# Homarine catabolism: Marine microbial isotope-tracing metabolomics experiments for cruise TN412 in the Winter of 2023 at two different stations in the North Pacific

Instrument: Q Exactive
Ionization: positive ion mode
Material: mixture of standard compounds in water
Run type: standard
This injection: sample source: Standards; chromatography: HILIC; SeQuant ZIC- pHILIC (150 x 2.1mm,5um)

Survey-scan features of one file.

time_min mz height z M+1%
0.93 219.048 2.5e4 - -
0.95 335.978 4.2e4 - -
0.95 139.098 3.2e4 - -
0.95 105.045 2.7e4 - -
0.95 141.102 2.6e4 - -
0.96 285.181 2.7e4 - -
0.96 365.208 2.4e4 - -
1.01 122.007 3.5e4 - -
1.01 102.034 2.8e4 - -
1.02 153.139 2.7e4 - -
1.02 435.182 2.7e4 - -
1.04 112.051 4.2e4 - -
1.05 94.046 1.1e5 - -
1.05 69.045 3.9e4 - -
1.05 460.270 2.4e4 - -
1.08 226.053 2.9e4 - -
1.10 112.062 3.1e4 - -
1.11 420.146 3.4e4 - -
1.11 127.112 2.9e4 - -
1.11 365.207 2.7e4 - -
1.11 107.061 2.6e4 - -
1.11 486.840 2.6e4 - -
1.13 473.198 1.8e5 - -
1.13 105.045 4.3e4 - -
1.14 65.027 2.9e4 - -
1.14 160.023 2.5e4 - -
1.14 96.056 2.4e4 - -
1.17 257.267 2.6e4 - -
1.19 112.050 5.3e4 - -
1.19 112.421 5.2e4 - -
1.19 112.175 5.1e4 - -
1.19 96.045 3.7e4 - -
1.21 141.114 3.9e4 - -
1.24 149.082 2.8e4 - -
1.25 548.865 2.5e4 - -
1.25 355.935 2.4e4 - -
1.27 460.270 4.5e4 - -
1.27 139.098 3.7e4 - -
1.27 105.045 3.6e4 - -
1.27 164.136 3.0e4 - -
1.27 288.290 2.9e4 - -
1.27 219.048 2.9e4 - -
1.30 103.087 1.7e5 - -
1.30 87.092 9.5e4 - -
1.30 126.103 8.4e4 - -
1.30 151.098 4.6e4 - -
1.30 115.087 3.7e4 - -
1.30 142.098 3.1e4 - -
1.30 304.248 2.4e4 - -
1.33 117.102 3.7e4 - -
1.33 415.211 3.4e4 - -
1.34 199.181 3.3e4 - -
1.34 115.076 2.9e4 - -
1.36 241.004 3.2e4 - -
1.36 124.042 3.1e4 - -
1.37 632.847 3.1e4 - -
1.37 224.881 2.6e4 - -
1.37 324.217 2.5e4 - -
1.39 105.045 4.0e4 - -
1.40 432.238 6.4e4 - -
1.40 138.103 2.7e4 - -
1.40 108.056 2.4e4 - -
1.42 91.030 8.7e4 - -
1.42 420.146 3.5e4 - -
1.42 93.045 2.7e4 - -
1.47 387.180 4.8e4 - -
1.48 352.072 2.8e4 - -
1.48 239.149 2.5e4 - -
1.50 404.207 4.3e4 - -
1.50 192.138 2.7e4 - -
1.50 310.061 2.4e4 - -
1.51 228.196 1.2e5 - -
1.51 217.089 4.2e4 - -
1.53 158.154 5.9e4 - -
1.54 183.078 6.4e4 - -
1.54 226.123 4.8e4 - -
1.54 171.138 3.8e4 - -
1.54 548.865 2.6e4 - -
1.56 95.025 9.4e4 - -
1.56 98.985 5.2e4 - -
1.56 218.139 3.4e4 - -
1.56 112.200 3.2e4 - -
1.57 114.128 2.7e4 - -
1.57 126.066 2.4e4 - -
1.59 304.248 3.2e4 - -
1.62 152.047 3.0e4 - -
1.62 114.113 2.7e4 - -
1.62 144.138 2.6e4 - -
1.62 82.014 2.5e4 - -
1.63 340.349 2.6e4 - -
1.65 105.045 4.1e4 - -
1.65 256.133 3.1e4 - -
1.66 172.097 8.0e4 - -
1.66 183.065 5.5e4 - -
1.66 392.288 4.5e4 - -
1.66 123.081 3.4e4 - -
1.66 273.254 3.0e4 - -
1.68 160.097 7.7e4 - -
1.68 204.087 4.4e4 - -
1.68 164.136 3.6e4 - -
